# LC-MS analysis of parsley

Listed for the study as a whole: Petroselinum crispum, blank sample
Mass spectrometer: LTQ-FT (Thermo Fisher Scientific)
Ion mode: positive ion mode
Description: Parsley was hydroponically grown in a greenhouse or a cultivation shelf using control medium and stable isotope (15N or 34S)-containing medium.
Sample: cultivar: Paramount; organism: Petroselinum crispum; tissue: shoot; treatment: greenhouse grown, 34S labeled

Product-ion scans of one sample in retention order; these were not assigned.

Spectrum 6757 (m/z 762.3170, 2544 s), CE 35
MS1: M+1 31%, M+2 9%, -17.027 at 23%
M/Z	344.164	462.249	564.305	582.348	599.657	600.332	608.060	630.117	649.591	744.239
Height	202	236	262	331	210	398	310	452	215	999

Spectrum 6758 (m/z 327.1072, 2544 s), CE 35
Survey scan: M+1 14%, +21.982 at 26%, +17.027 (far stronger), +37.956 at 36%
M/Z	165.033	215.058	232.991	269.204	270.155	295.179	298.351	299.281	309.189	312.140
Height	455	341	261	250	631	311	999	157	624	142

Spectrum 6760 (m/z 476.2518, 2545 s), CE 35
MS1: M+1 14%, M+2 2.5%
M/Z	293.057	381.032	422.913	440.180	440.930
Height	14	41	999	25	205

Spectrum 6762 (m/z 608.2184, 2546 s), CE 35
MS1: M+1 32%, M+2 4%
M/Z	181.006	205.039	247.146	271.045	289.071	375.061	392.956	410.403	411.101	428.798
Height	156	627	649	152	600	292	999	132	204	724

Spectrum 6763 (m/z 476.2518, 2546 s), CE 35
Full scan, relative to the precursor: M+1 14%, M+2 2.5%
M/Z	294.018	381.086	382.035	396.141	423.391	424.061	440.236	441.069	441.807	459.162
Height	11	18	36	10	417	999	22	77	270	15

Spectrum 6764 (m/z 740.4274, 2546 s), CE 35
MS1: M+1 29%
M/Z	265.105	309.037	323.011	353.079	366.865	397.260	473.227	517.197	561.147	722.345
Height	24	29	11	28	10	17	28	36	999	28

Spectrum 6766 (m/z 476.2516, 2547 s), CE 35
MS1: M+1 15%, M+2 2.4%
M/Z	381.073	422.952	440.838
Height	36	999	207

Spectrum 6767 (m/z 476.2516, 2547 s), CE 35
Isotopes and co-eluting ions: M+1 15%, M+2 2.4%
M/Z	380.965	382.037	423.156	424.024	440.355	441.148	441.970	459.224
Height	12	34	267	999	19	98	210	17

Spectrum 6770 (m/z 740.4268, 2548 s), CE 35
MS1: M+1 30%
M/Z	265.006	309.141	353.119	397.211	429.176	473.185	517.174	543.096	561.144	722.396
Height	24	21	24	19	10	23	28	11	999	26

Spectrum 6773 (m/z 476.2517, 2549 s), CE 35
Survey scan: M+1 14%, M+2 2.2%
M/Z	381.184	382.078	422.976	423.985	440.052	440.884	441.808	459.276
Height	15	30	369	999	11	170	236	12

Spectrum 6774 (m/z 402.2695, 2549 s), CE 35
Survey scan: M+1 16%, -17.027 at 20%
M/Z	147.082	385.135
Height	10	999

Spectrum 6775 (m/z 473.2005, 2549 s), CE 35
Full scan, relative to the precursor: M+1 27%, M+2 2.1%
M/Z	206.985	320.861	387.142	412.715	427.284	429.327	437.458	445.368	455.295	456.251
Height	97	216	169	165	105	293	195	227	999	347

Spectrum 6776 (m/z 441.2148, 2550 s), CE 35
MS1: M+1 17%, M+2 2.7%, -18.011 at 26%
M/Z	193.031	245.112	271.174	279.341	289.161	355.349	379.129	397.152	411.236	423.343
Height	91	119	69	86	775	72	74	999	57	91

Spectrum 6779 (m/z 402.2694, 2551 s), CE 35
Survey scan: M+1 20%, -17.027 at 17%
M/Z	147.075	385.177
Height	12	999

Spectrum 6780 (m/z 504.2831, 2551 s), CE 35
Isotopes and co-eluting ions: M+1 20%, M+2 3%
M/Z	248.970	293.038	334.993	380.874	395.033	422.490	423.107	440.926	486.277	487.274
Height	54	59	55	129	73	240	999	47	47	75

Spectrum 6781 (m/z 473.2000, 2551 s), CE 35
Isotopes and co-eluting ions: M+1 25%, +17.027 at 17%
M/Z	207.181	276.227	323.229	324.109	367.028	387.047	429.052	445.335	455.126	456.139
Height	111	82	78	258	87	92	450	88	999	434

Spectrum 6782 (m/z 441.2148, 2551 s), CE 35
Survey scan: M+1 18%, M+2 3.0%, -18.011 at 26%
M/Z	227.022	245.103	261.159	271.118	279.258	289.167	355.243	397.210	423.258	424.256
Height	46	127	108	112	191	822	94	999	387	45

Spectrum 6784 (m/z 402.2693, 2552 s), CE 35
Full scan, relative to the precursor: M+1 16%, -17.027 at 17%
M/Z	146.986	366.864	385.174
Height	15	11	999

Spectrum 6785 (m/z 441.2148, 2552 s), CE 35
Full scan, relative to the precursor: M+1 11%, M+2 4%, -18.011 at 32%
M/Z	193.001	227.036	244.984	261.114	270.999	279.228	289.088	375.928	397.188	423.061
Height	62	79	72	84	145	186	999	69	834	231

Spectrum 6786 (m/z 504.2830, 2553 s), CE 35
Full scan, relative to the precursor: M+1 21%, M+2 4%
M/Z	147.016	204.973	293.085	334.942	381.042	395.230	422.481	423.096	441.033	486.340
Height	43	48	68	50	136	55	277	999	46	55

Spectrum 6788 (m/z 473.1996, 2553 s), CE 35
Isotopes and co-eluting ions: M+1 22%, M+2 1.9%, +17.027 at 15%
M/Z	207.172	294.249	314.237	413.037	429.097	437.377	445.309	455.280	456.056	463.892
Height	140	354	123	200	374	162	224	991	999	94

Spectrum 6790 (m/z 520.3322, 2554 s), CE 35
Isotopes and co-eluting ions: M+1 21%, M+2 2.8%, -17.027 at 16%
M/Z	278.897	295.224	339.278	385.150	429.198	467.050	503.161
Height	10	10	12	13	148	14	999

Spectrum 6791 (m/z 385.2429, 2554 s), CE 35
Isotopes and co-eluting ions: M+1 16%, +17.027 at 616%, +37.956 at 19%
M/Z	133.015	147.112	176.988	205.145	220.954	223.165	265.036	297.049	341.069	367.119
Height	590	719	321	255	353	999	164	237	175	164

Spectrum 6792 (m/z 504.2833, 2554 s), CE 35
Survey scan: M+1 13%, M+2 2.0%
M/Z	146.956	204.961	249.010	293.035	335.008	381.030	395.152	422.915	429.140	440.900
Height	35	36	38	58	40	87	52	999	41	36

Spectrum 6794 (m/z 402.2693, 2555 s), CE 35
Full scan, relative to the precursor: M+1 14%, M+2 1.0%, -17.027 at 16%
M/Z	385.141	386.161
Height	343	999

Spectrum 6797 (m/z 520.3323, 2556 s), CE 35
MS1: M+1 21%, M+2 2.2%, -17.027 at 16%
M/Z	295.144	339.310	383.344	385.166	410.917	429.189	466.981	503.173
Height	10	11	13	11	13	147	23	999

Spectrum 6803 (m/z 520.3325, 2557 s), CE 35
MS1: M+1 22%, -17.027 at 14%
M/Z	339.176	410.824	429.134	467.090	485.176	503.183
Height	12	11	140	18	13	999

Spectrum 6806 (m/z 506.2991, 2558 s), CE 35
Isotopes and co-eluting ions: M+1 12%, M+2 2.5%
M/Z	147.017	191.029	235.002	279.030	410.966	425.063	453.085
Height	24	31	27	27	55	21	999

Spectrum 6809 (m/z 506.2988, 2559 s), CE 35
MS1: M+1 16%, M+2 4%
M/Z	147.004	191.029	235.035	279.039	411.092	425.135	453.039
Height	26	28	33	17	51	10	999

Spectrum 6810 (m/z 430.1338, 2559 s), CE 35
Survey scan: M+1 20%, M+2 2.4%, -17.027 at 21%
M/Z	126.931	132.994	147.082	231.121	248.788	340.874	377.106	385.276	411.037	411.890
Height	37	53	56	81	60	87	44	999	51	36

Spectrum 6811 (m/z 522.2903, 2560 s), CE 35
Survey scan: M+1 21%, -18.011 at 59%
M/Z	385.087	412.820	429.226	430.334	431.147	454.966	486.886	504.391	505.219	506.215
Height	20	14	18	95	152	16	25	330	999	16

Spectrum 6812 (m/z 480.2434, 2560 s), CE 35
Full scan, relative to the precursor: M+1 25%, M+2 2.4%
M/Z	151.070	374.082	420.418	427.098	434.143	444.535	445.285	462.114	463.336	470.760
Height	78	40	42	69	60	82	39	211	999	87

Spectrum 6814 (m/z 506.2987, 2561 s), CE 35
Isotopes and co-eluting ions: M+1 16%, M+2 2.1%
M/Z	147.000	190.949	234.906	278.932	410.974	453.027
Height	27	31	33	18	63	999

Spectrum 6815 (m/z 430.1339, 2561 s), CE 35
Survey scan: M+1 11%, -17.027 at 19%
M/Z	126.961	147.010	230.275	230.907	248.749	377.085	385.112	394.251	395.004	412.712
Height	69	76	76	408	563	130	999	69	238	182

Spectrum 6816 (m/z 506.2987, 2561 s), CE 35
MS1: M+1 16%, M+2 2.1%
M/Z	146.996	148.063	190.865	191.899	236.052	279.950	410.987	412.057	454.019
Height	18	11	23	15	13	22	11	63	999

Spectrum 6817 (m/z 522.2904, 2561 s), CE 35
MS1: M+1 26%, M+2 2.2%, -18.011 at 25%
M/Z	169.024	297.134	314.990	360.378	431.268	468.817	486.348	504.391	505.176	505.861
Height	23	18	18	24	107	40	21	476	999	18

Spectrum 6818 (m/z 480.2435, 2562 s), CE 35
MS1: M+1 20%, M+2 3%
M/Z	151.023	295.108	300.850	416.967	420.352	427.203	445.207	462.256	463.281	471.058
Height	374	102	126	153	244	84	132	420	999	98

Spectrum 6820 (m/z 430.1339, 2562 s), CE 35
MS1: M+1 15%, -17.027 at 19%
M/Z	132.993	147.051	230.914	248.886	297.269	376.819	385.244	394.910	411.348	412.261
Height	49	71	242	317	44	105	999	145	46	113

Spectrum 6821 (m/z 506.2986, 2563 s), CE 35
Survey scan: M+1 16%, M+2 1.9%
M/Z	147.020	148.084	191.022	192.054	235.097	236.054	278.712	280.004	412.060	454.040
Height	13	14	18	14	11	16	12	19	66	999

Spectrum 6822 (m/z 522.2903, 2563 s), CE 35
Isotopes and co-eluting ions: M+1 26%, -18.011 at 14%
M/Z	297.196	314.749	387.316	429.420	431.206	454.929	485.011	487.353	504.319	505.207
Height	34	36	24	24	99	25	20	19	219	999

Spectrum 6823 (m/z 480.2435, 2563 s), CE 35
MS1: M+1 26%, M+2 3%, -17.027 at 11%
M/Z	151.039	231.076	249.203	327.189	420.332	434.185	444.214	462.187	463.208	471.204
Height	666	134	119	171	513	375	260	468	999	167

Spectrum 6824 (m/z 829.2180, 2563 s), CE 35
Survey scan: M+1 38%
M/Z	258.137	286.071	301.128
Height	18	87	999

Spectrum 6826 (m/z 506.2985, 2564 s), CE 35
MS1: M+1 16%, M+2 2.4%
M/Z	146.973	147.958	190.860	234.863	236.024	280.000	411.288	412.130	454.003
Height	23	14	17	17	14	15	12	36	999

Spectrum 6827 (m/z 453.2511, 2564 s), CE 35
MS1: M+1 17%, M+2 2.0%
M/Z	145.127	146.922	191.029	234.966	278.898	291.088	323.104	409.009	411.137	435.248
Height	54	999	623	385	233	54	46	49	216	152

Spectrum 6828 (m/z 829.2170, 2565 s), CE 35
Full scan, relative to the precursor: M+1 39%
M/Z	258.125	286.091	301.066
Height	20	91	999

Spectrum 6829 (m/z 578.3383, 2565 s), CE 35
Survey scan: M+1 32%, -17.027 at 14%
M/Z	235.089	279.038	309.134	323.088	367.222	455.123	473.284	515.259	543.196	561.134
Height	24	22	19	31	26	20	18	21	102	999

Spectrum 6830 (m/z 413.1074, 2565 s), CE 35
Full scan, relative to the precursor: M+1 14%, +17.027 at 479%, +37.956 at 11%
M/Z	183.157	249.222	289.160	339.048	369.333	380.114	384.316	395.386	398.318	404.163
Height	808	864	545	527	739	473	591	999	969	531

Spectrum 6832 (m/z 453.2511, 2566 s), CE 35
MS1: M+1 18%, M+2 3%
M/Z	146.927	189.056	191.059	234.964	278.807	325.119	366.895	409.120	410.915	435.214
Height	999	49	521	368	206	35	41	64	191	107

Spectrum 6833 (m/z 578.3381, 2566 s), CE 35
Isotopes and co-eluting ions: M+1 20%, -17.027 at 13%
M/Z	235.072	265.029	279.036	309.124	323.065	367.072	455.114	473.267	543.113	561.128
Height	27	18	23	19	29	26	18	19	97	999

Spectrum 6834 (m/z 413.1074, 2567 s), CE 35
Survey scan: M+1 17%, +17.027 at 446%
M/Z	198.941	239.917	289.227	322.311	347.299	370.909	376.672	394.166	395.344	397.121
Height	133	107	166	159	200	140	140	322	999	174

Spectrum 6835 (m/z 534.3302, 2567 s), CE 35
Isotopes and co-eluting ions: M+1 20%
M/Z	189.117	190.998	234.956	278.915	323.140	367.049	411.028	452.439	453.065	517.205
Height	17	178	115	84	15	28	117	78	999	16

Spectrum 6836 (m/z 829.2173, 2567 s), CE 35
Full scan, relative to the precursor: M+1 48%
M/Z	257.997	268.146	286.029	301.080	671.211	796.314
Height	20	13	95	999	11	15

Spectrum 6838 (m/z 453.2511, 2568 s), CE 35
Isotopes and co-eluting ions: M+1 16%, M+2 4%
M/Z	144.978	146.962	189.083	190.992	234.987	278.899	291.062	409.290	411.041	435.268
Height	55	999	68	636	303	152	59	38	200	190

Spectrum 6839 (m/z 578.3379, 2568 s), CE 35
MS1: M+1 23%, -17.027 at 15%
M/Z	235.052	279.020	309.128	323.177	367.187	473.355	515.166	517.204	543.106	561.138
Height	28	26	18	35	24	20	21	19	110	999

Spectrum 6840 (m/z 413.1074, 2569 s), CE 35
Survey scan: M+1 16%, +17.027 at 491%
M/Z	241.000	275.036	299.195	323.350	350.152	356.274	385.286	394.286	395.187	403.849
Height	322	422	514	377	385	470	721	999	724	761

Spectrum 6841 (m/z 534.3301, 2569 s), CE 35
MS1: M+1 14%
M/Z	189.102	191.046	235.042	278.955	323.030	365.096	366.994	411.028	453.015	517.246
Height	16	185	112	81	18	12	16	124	999	11

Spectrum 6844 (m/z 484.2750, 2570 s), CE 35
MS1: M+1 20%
M/Z	335.108	353.213	366.342	391.153	420.387	438.320	448.343	457.300	466.347	467.270
Height	185	89	35	41	86	48	76	26	999	286

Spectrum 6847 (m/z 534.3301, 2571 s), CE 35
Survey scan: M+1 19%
M/Z	191.038	234.944	277.070	279.032	321.094	322.968	367.038	410.939	453.043	517.206
Height	184	126	15	72	13	24	13	104	999	23

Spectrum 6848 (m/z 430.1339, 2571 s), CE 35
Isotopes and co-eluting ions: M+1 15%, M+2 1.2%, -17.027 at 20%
M/Z	147.090	221.163	231.079	249.832	256.211	385.156	387.134	395.737	412.174	413.326
Height	64	63	34	28	36	999	30	91	64	82

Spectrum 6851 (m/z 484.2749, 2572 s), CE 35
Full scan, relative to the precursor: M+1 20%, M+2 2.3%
M/Z	275.050	317.250	335.101	353.248	391.224	409.395	448.290	466.324	467.235	475.150
Height	66	55	521	134	120	72	63	999	503	59
